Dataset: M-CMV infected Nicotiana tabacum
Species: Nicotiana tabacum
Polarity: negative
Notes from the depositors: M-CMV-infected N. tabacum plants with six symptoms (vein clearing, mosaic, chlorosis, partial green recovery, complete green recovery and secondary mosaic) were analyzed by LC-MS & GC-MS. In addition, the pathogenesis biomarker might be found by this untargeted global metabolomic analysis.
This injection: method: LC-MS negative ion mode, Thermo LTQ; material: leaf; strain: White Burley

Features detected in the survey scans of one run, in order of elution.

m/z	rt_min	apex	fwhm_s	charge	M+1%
251.0	1.59	3.0e3	2	1	30
416.7	1.59	1.3e3	3	-	-
316.7	1.59	1.3e3	5	-	-
454.1	1.59	1.2e3	2	-	-
634.2	1.59	1.2e3	2	-	-
339.7	1.59	1.0e3	4	-	-
207.0	1.60	4.2e3	2	-	-
180.0	1.60	4.1e3	2	-	-
170.0	1.60	2.6e3	2	-	-
355.1	1.60	2.2e3	2	-	-
270.1	1.60	1.4e3	2	-	-
268.2	1.60	1.3e3	2	-	-
331.3	1.60	1.1e3	3	-	-
195.9	1.60	1.0e3	3	-	-
313.1	1.60	7.8e2	1	-	-
204.1	1.61	2.2e3	2	-	-
332.0	1.61	1.7e3	3	-	-
206.1	1.61	1.5e3	3	-	-
428.1	1.61	7.1e2	5	-	-
377.1	1.61	1.7e3	2	-	-
363.1	1.61	9.7e2	3	1	34
437.2	1.61	7.8e2	2	-	-
260.3	1.61	7.3e2	3	-	-
421.1	1.62	3.3e3	2	1	26
175.0	1.62	2.1e3	3	-	-
290.1	1.62	1.8e3	2	-	-
335.1	1.62	1.4e3	2	-	-
232.1	1.63	6.7e3	2	1	24
217.0	1.63	2.1e3	3	-	-
380.1	1.63	1.8e3	2	1	34
373.1	1.63	1.2e3	2	-	-
208.1	1.63	1.1e3	4	-	-
196.1	1.63	9.9e2	5	-	-
666.4	1.64	1.8e3	2	-	-
325.1	1.64	1.8e3	2	1	24
194.1	1.64	1.4e3	12	-	-
279.2	1.64	9.7e2	3	-	-
316.2	1.64	8.4e2	3	-	-
229.1	1.65	2.5e3	3	-	-
298.1	1.65	1.1e3	2	-	-
337.2	1.65	9.4e2	1	-	-
110.2	1.65	1.0e3	4	-	-
468.3	1.65	7.4e2	3	-	-
419.1	1.66	7.3e2	2	-	-
357.2	1.67	3.8e3	2	1	26
231.1	1.67	2.2e3	2	-	-
424.2	1.67	8.6e2	4	-	-
154.1	1.68	2.1e3	2	-	-
236.8	1.68	1.9e3	11	-	-
266.2	1.68	1.3e3	3	-	-
315.0	1.68	9.6e2	6	-	-
309.0	1.69	5.0e3	2	1	21
352.9	1.69	3.9e3	2	-	-
254.6	1.69	3.5e3	5	-	-
352.2	1.69	2.2e3	4	-	-
391.1	1.69	1.1e3	2	-	-
743.5	1.69	8.6e2	2	-	-
453.1	1.69	8.4e2	3	-	-
377.1	1.69	8.1e2	3	-	-
369.2	1.70	3.7e3	3	1	13
301.0	1.70	1.4e3	2	-	-
244.1	1.70	1.7e3	6	-	-
304.2	1.70	1.1e3	2	-	-
571.2	1.70	1.0e3	3	-	-
361.2	1.70	1.0e3	4	-	-
251.1	1.71	5.8e3	2	-	-
367.2	1.71	2.5e3	2	-	-
529.2	1.71	1.6e3	3	1	42
273.1	1.71	8.1e2	4	-	-
393.3	1.72	1.1e3	2	-	-
368.2	1.72	1.0e3	2	-	-
328.1	1.73	5.5e3	1	-	-
351.1	1.73	1.5e3	2	-	-
190.2	1.73	1.2e3	26	-	-
419.2	1.73	8.9e2	8	-	-
272.2	1.73	8.7e2	3	-	-
354.9	1.74	3.5e3	1	1	24
666.4	1.74	9.9e2	3	-	-
301.1	1.74	4.9e3	2	1	20
217.1	1.74	4.6e3	2	-	-
243.0	1.74	3.3e3	2	-	-
429.3	1.74	1.5e3	2	-	-
246.1	1.74	1.2e3	2	-	-
333.1	1.74	1.1e3	2	-	-
375.2	1.74	8.4e2	2	-	-
459.5	1.74	8.1e2	3	-	-
341.1	1.74	8.1e2	9	-	-
230.9	1.75	6.7e3	2	-	-
657.2	1.75	1.7e3	2	1	41
372.1	1.76	3.7e3	2	-	-
403.3	1.76	1.3e3	3	1	34
178.2	1.77	3.1e3	5	-	-
385.1	1.77	3.0e3	2	-	-
337.2	1.77	9.9e2	3	-	-
250.1	1.77	8.0e2	6	-	-
379.1	1.77	7.5e2	3	-	-
263.1	1.78	5.2e3	3	1	18
132.2	1.78	4.3e3	5	-	-
447.3	1.78	1.7e3	2	1	22
233.1	1.79	1.9e3	2	-	-
